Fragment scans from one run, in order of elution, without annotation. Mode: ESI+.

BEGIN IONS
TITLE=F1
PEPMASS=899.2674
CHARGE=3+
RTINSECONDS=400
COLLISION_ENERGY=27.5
191.7630 71
196.1362 65
309.2797 999
310.2848 191
337.1662 79
538.5339 106
869.2260 92
END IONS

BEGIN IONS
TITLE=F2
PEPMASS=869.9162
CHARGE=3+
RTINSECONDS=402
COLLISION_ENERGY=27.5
184.0751 117
309.2793 999
310.2874 113
1639.9028 162
END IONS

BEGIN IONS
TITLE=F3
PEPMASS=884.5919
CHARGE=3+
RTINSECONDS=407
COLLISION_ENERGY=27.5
298.3898 91
309.2799 999
310.2824 227
316.8856 99
328.2032 98
378.1160 101
496.7159 99
1099.3060 142
1140.9399 136
1224.2079 114
END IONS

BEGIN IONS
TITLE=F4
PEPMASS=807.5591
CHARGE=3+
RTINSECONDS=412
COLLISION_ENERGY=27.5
179.9446 46
184.0740 999
185.0773 262
186.0779 75
196.0391 40
268.7836 49
309.2808 459
310.2838 148
311.2869 51
895.1951 61
1918.7667 87
END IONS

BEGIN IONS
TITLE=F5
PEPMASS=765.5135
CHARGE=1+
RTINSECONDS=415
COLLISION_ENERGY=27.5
53.9961 44
60.9744 47
86.0969 319
86.1016 45
91.9507 205
146.9823 192
158.8545 58
184.0746 71
251.2110 55
514.4606 999
638.4537 696
682.8718 67
697.5193 160
END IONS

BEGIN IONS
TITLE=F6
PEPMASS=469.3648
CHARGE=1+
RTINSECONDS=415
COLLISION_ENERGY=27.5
53.9989 35
86.9107 41
91.9493 52
91.9540 73
153.8184 47
295.8127 50
430.2746 48
469.3693 999
END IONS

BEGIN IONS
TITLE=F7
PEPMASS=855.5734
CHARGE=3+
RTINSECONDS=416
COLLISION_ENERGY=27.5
184.0732 584
220.3724 174
309.2793 999
319.9382 193
344.3012 177
864.3598 248
896.1716 283
1127.7585 285
1342.6531 316
1867.0480 365
2128.3479 343
END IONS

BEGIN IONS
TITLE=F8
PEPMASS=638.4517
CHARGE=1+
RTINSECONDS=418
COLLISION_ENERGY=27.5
91.9487 451
91.9536 523
146.9828 449
303.7767 322
349.3995 304
514.4647 999
END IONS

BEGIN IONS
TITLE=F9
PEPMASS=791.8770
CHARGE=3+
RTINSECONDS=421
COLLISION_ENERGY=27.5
184.0739 928
204.0964 89
291.4899 84
309.2798 999
310.2821 237
692.7527 133
905.5818 110
1193.5801 124
1565.9425 133
1567.4469 112
1872.8494 126
END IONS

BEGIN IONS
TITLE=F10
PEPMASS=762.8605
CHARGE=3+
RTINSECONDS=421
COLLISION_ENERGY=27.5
184.0733 105
240.8707 55
271.3822 54
283.2681 54
303.6563 54
309.2792 999
310.2835 179
318.7434 55
481.2357 257
509.7973 61
616.0851 65
1744.0103 88
END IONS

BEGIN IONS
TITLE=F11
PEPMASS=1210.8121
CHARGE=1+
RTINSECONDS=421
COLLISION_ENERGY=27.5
91.9519 57
203.1077 68
259.1700 999
END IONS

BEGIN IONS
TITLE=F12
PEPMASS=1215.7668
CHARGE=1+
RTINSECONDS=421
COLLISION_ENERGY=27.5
91.9503 214
135.0862 55
456.9447 41
592.6996 47
937.5699 58
1215.7734 999
END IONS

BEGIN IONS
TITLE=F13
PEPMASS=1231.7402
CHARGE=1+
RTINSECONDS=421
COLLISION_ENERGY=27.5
91.9531 271
126.1364 106
138.9959 109
157.1401 113
216.2639 106
310.9229 116
481.4102 119
486.7640 113
511.1125 118
533.1425 120
557.6131 147
724.1413 135
789.2128 142
869.9434 149
950.5641 124
1231.7533 999
END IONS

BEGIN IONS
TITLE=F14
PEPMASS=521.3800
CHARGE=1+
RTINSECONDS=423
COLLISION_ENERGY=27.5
91.9477 484
91.9539 864
127.1124 420
184.0740 664
284.3411 341
355.2844 737
442.2366 324
521.3799 999
END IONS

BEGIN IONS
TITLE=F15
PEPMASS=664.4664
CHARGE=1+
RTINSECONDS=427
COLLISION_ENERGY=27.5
50.9945 79
91.9494 262
91.9552 169
117.9561 90
123.9468 80
142.1355 82
146.9828 265
389.3344 129
540.4774 999
END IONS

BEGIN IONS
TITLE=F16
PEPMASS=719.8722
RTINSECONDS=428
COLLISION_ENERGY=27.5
91.9475 81
91.9537 151
133.1622 42
184.0741 999
275.2721 41
352.0622 173
398.6927 43
449.7127 46
614.8367 52
655.3013 42
663.4323 48
END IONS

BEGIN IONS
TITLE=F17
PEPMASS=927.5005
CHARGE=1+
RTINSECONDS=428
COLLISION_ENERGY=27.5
86.0968 235
91.9477 284
91.9538 510
146.9819 265
254.2951 165
510.3562 223
514.5061 156
540.4747 999
547.0832 152
664.4728 907
723.5403 429
731.3229 183
886.5270 176
END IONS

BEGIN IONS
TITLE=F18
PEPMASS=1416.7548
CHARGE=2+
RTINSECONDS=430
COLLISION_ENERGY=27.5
196.0213 76
303.6059 89
352.0636 163
457.0572 84
540.4797 160
826.5270 118
843.8571 107
1087.6941 999
1398.7595 193
1416.7710 246
2763.4607 137
END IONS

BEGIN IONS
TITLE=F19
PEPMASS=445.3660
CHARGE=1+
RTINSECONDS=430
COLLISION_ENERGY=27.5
52.9408 248
71.0860 285
91.9495 999
346.4198 380
END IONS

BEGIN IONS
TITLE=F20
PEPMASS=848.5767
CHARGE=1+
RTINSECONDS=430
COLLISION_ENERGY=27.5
86.0968 224
91.9502 692
184.0731 750
348.2137 167
665.5138 999
690.0710 194
697.1330 181
789.5007 219
END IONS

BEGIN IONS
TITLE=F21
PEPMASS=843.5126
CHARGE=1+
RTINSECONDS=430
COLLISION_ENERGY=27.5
86.0968 205
91.9470 178
91.9523 587
127.9789 189
184.0733 999
184.8876 146
185.9475 156
225.9392 175
316.2159 164
819.1591 188
END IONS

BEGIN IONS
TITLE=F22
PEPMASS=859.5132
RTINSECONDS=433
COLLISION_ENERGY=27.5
84.9482 98
86.0968 158
91.1279 106
91.9485 237
91.9545 151
92.9977 100
146.9822 160
172.0025 96
184.0738 128
278.1377 110
540.4775 999
664.4734 503
734.3198 128
END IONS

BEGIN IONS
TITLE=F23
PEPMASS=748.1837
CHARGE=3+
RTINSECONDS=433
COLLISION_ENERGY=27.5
176.0387 41
177.1124 47
184.0741 665
226.6517 42
281.7931 52
283.6584 53
309.2795 999
310.2839 200
752.6268 65
2175.3987 91
END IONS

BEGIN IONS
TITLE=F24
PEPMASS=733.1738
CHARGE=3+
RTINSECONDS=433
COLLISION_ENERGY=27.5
184.0734 181
251.3960 46
267.5257 54
309.2798 999
310.2844 64
317.1021 49
330.0702 56
466.8323 59
825.0903 67
END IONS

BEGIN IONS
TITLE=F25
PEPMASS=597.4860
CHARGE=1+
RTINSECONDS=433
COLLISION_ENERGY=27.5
67.0547 542
69.0702 401
79.0543 373
81.0701 782
83.0861 462
91.0544 635
91.9478 362
91.9529 999
93.0704 615
95.0858 889
97.1016 504
119.0860 551
121.1021 464
123.1172 425
203.1811 389
293.2136 332
311.2575 460
316.2690 366
358.8933 335
436.8000 336
END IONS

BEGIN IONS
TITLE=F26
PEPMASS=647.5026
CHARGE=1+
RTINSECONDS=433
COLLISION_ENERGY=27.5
58.9385 421
58.9418 433
59.0767 390
67.0547 522
79.0545 508
90.0738 514
91.0544 503
91.9524 999
93.0702 643
95.0857 574
101.9053 453
118.0099 491
119.0859 494
306.0488 467
END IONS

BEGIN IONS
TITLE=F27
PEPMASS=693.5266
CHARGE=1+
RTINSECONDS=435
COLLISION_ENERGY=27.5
56.8998 49
75.0639 56
77.0583 69
91.9492 142
91.9546 127
197.9352 62
409.2569 86
535.1125 75
693.5292 999
END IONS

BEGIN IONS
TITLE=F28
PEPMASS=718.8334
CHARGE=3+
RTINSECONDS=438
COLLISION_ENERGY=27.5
153.6645 54
177.1124 50
184.0729 70
191.4475 45
309.2797 999
310.2837 157
347.7067 69
382.9400 71
488.5118 72
680.1215 73
1182.3342 89
1454.0852 83
1738.4346 100
2045.5968 99
END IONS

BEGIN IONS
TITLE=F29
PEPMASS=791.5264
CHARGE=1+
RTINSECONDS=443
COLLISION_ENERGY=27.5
73.9119 110
86.0965 209
91.9530 407
146.9827 360
384.0168 146
540.4772 999
644.9391 144
664.4692 698
668.5284 158
END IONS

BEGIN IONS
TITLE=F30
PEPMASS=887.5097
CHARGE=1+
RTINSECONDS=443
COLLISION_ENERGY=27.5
62.0129 91
86.0968 335
91.9528 435
97.1061 104
146.9825 553
225.1352 125
363.9368 120
564.4672 121
619.4718 999
743.4579 212
END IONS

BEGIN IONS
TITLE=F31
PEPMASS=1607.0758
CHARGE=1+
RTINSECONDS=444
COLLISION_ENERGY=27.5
146.9821 466
184.0738 542
215.9620 222
266.0458 238
281.5197 266
374.0279 334
408.1782 265
584.9859 311
619.4698 529
661.0853 363
669.4934 999
1213.8796 365
END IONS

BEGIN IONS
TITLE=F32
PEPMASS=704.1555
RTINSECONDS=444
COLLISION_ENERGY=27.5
184.0739 999
185.0774 84
186.0782 44
309.2797 56
END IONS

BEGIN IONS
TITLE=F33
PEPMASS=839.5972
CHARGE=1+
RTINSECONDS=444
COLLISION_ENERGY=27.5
91.9536 780
134.1066 236
184.0744 999
327.2275 232
END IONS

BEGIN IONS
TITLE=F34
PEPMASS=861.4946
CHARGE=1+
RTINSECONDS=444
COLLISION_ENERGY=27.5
67.9624 288
89.0602 389
91.9484 637
91.9548 999
146.9818 344
232.0954 396
288.8955 376
395.9124 353
509.0933 347
620.4764 811
END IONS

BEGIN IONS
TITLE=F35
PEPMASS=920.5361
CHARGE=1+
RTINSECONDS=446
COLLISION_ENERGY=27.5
86.0967 224
91.9499 41
146.9822 394
647.5023 47
669.4873 999
793.4799 200
852.5556 79
END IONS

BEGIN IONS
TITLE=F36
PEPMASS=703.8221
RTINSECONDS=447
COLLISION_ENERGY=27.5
86.0967 47
89.0600 49
91.9509 101
124.9999 40
184.0740 999
185.0777 239
186.0779 134
309.2793 91
END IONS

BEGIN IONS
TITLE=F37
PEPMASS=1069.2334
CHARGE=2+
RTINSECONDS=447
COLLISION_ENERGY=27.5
170.3144 103
279.3960 109
281.9504 117
285.3579 139
309.2814 999
310.2836 242
1054.3569 168
1182.6069 176
END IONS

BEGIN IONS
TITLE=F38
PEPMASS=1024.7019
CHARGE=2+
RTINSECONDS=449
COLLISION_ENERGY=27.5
141.3300 55
151.2668 45
266.8782 77
309.2796 999
423.8933 76
432.8765 72
466.2874 75
498.5284 81
569.4544 100
752.5235 195
902.7660 89
END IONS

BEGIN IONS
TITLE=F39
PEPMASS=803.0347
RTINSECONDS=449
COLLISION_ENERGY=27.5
86.0968 477
91.9529 98
146.9822 999
184.0737 61
311.2598 76
489.2361 49
597.4843 74
619.4716 929
620.4711 154
743.4606 116
END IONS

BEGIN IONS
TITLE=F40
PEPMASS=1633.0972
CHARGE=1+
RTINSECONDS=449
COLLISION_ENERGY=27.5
146.9817 440
161.3727 96
178.8810 90
242.9122 94
267.4377 104
344.6434 113
619.4711 999
620.4785 422
669.4882 804
670.4934 555
743.4621 324
793.4810 324
1498.5715 145
END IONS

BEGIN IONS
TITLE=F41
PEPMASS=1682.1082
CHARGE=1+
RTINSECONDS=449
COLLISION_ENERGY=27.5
145.8755 73
146.9819 253
245.4614 109
245.5228 97
267.3068 115
276.3118 107
656.3998 128
669.4879 999
670.4929 416
793.4838 250
794.4809 248
END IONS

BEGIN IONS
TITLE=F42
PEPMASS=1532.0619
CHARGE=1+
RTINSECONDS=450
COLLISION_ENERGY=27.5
110.6553 178
146.9817 834
160.3902 157
182.8035 199
184.8329 169
242.9844 156
271.5897 160
293.0521 171
501.5365 178
533.5035 169
569.4543 725
619.4725 999
693.4479 344
743.4577 427
752.5142 277
802.5343 299
905.8047 181
942.5224 179
1519.7506 194
END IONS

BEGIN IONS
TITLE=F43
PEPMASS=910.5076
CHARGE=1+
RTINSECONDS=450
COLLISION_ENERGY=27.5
86.0965 235
91.9525 999
137.9471 195
146.9825 488
166.0643 181
591.2796 267
669.4874 919
761.0062 194
END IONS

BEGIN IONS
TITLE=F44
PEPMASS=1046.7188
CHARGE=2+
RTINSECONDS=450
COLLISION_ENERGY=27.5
173.2790 98
283.2655 99
309.2794 999
END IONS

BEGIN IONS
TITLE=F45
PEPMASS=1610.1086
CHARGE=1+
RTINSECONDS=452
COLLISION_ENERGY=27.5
145.1149 40
146.9818 44
156.7274 57
184.0740 999
188.6260 71
289.5554 67
423.7184 77
497.1853 75
519.0407 70
531.5909 66
559.3249 70
887.0404 100
1298.2101 124
1553.8312 95
1590.9548 100
END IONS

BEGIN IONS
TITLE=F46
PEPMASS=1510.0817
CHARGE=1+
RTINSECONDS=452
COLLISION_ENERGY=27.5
104.7548 67
116.1184 71
184.0740 999
196.0498 63
213.2667 70
294.8495 73
454.7760 68
549.2483 74
761.2653 70
845.1374 73
934.6130 71
1227.2965 80
1394.5548 78
END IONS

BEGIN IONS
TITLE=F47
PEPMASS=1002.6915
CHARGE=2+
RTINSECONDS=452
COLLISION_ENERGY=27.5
139.4746 41
146.9820 42
244.8537 52
309.2794 999
310.2835 143
434.9692 63
521.2108 65
594.9055 75
843.7685 79
1513.4703 85
1811.0599 82
END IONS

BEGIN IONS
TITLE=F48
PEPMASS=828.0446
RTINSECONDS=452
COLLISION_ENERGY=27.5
86.0968 239
91.9478 136
91.9540 255
146.9822 592
160.8191 52
184.0737 999
207.0451 53
215.0296 54
348.1586 59
644.4734 232
645.4827 182
648.4349 70
END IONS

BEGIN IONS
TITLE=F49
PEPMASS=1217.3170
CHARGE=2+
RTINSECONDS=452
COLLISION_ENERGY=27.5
228.1936 263
312.4302 283
540.3981 332
543.2531 353
619.4764 660
669.4915 999
670.4973 428
1302.5803 416
1423.7263 421
END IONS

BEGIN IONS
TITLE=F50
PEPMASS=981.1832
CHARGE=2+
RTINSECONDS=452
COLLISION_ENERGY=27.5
143.0625 101
177.1131 154
292.0308 129
309.2798 999
310.2836 226
483.1671 150
602.5161 155
612.3318 151
END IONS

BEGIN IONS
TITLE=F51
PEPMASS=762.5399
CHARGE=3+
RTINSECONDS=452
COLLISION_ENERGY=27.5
184.0738 999
184.1694 43
231.1246 46
277.9854 49
355.0714 57
356.5918 47
621.4896 249
2082.7720 72
2142.5427 80
END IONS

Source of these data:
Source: Mus musculus
Instrument: Thermo Q Exactive Orbitrap
Study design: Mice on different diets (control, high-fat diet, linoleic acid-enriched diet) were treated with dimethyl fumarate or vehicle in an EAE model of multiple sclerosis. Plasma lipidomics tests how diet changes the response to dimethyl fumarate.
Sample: treatment: vehicle; medium: high-fat diet; material: blood plasma; diet: HFD; chromatography: Reversed phase; Thermo Acclaim C30 (150 x 2.1mm,3um)
Study: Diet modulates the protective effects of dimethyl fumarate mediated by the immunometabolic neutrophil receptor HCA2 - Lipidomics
